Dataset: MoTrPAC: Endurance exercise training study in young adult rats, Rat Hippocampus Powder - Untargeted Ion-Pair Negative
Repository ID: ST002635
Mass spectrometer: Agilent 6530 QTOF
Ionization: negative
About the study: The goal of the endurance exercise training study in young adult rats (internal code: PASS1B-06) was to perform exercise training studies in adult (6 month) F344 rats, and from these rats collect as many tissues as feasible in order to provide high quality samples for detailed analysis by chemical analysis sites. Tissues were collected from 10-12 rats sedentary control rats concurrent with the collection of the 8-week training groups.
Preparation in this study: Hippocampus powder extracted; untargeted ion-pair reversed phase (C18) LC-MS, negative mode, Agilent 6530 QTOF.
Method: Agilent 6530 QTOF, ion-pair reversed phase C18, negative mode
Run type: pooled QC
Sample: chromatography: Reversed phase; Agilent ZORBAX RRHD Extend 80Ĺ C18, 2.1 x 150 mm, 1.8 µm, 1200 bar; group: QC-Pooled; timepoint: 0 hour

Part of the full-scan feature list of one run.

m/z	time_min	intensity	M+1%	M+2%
401.953	5.69	1.5e3	-	-
721.965	5.69	1.5e3	-	-
723.974	5.71	2.3e3	-	-
645.119	5.71	1.5e3	52	-
738.202	5.72	2.0e3	41	-
516.007	5.72	1.7e3	-	-
815.041	5.72	1.3e3	61	-
690.022	5.72	1.3e3	-	-
511.028	5.74	4.9e3	44	-
699.043	5.74	1.4e3	-	-
373.039	5.74	1.2e3	-	-
647.136	5.76	2.5e3	-	-
462.032	5.76	1.4e3	-	-
538.020	5.76	1.3e3	-	-
371.022	5.76	1.3e3	-	-
85.030	5.77	1.3e3	-	-
471.106	5.79	1.3e3	-	-
628.882	5.81	1.7e3	-	-
196.029	5.81	1.2e3	-	-
401.057	5.86	1.3e3	-	-
1023.978	5.87	3.4e3	28	-
522.108	5.87	2.1e3	-	-
518.137	5.89	5.0e3	39	-
639.186	5.89	4.9e3	-	-
209.031	5.89	4.6e3	-	-
59.014	5.89	3.0e3	-	-
310.203	5.89	2.6e3	-	-
535.027	5.89	2.3e3	-	-
576.131	5.89	2.2e3	-	-
966.001	5.89	2.0e3	-	-
1135.335	5.89	1.7e3	59	25
390.101	5.89	1.4e3	-	-
540.119	5.89	1.3e3	-	-
429.059	5.91	4.5e3	-	-
491.093	5.91	2.0e3	-	-
738.165	5.91	1.3e3	-	-
147.030	5.92	4.6e3	-	-
87.009	5.92	3.5e3	-	-
383.045	5.92	2.2e3	-	-
444.819	5.94	2.5e3	-	-
504.053	5.94	2.2e3	-	-
828.748	5.94	1.9e3	-	-
564.781	5.94	1.6e3	-	-
625.013	5.94	1.5e3	-	-
835.933	5.94	1.4e3	-	-
759.726	5.94	1.2e3	-	-
680.045	5.95	5.3e3	-	-
722.989	5.95	5.2e3	-	-
512.835	5.95	4.6e3	-	-
888.632	5.95	4.3e3	13	-
414.859	5.95	3.9e3	-	-
443.813	5.95	3.2e3	-	-
820.967	5.95	2.9e3	-	-
790.653	5.95	2.1e3	-	-
737.743	5.95	2.0e3	-	-
602.030	5.95	1.6e3	-	-
778.024	5.95	1.4e3	-	-
635.772	5.95	1.4e3	-	-
196.952	5.95	1.2e3	-	-
730.180	5.95	1.2e3	-	-
510.858	5.97	2.7e3	-	-
216.928	5.97	1.4e3	-	-
294.929	5.97	1.2e3	-	-
608.836	5.97	1.2e3	-	-
314.905	5.99	4.2e3	-	-
618.162	5.99	3.1e3	-	-
716.138	5.99	2.8e3	21	-
446.820	5.99	1.2e3	-	-
412.882	6.00	5.2e3	-	-
388.066	6.00	2.2e3	-	-
940.709	6.00	1.2e3	-	-
842.737	6.02	5.1e3	-	-
428.848	6.02	3.4e3	-	-
728.793	6.02	2.4e3	-	-
800.002	6.02	2.0e3	-	-
836.095	6.02	1.7e3	-	-
762.732	6.02	1.3e3	-	-
198.918	6.02	1.2e3	-	-
630.817	6.04	4.8e3	-	-
858.701	6.04	1.4e3	-	-
646.784	6.05	3.6e3	-	-
434.863	6.05	2.4e3	-	-
956.679	6.05	2.2e3	-	-
532.840	6.07	5.2e3	-	-
962.694	6.07	1.6e3	-	-
848.752	6.07	1.1e3	-	-
611.145	6.09	2.4e3	30	-
652.800	6.09	1.8e3	-	-
864.718	6.10	2.5e3	-	-
750.776	6.10	1.9e3	-	-
553.138	6.10	1.3e3	-	-
766.743	6.12	1.8e3	-	-
124.992	6.14	2.7e3	-	-
132.900	6.14	1.4e3	-	-
548.809	6.14	1.3e3	-	-
72.944	6.15	1.4e3	-	-
808.836	6.17	1.6e3	-	-
476.958	6.19	3.5e3	-	-
574.934	6.19	2.6e3	-	-
135.895	6.19	1.9e3	-	-
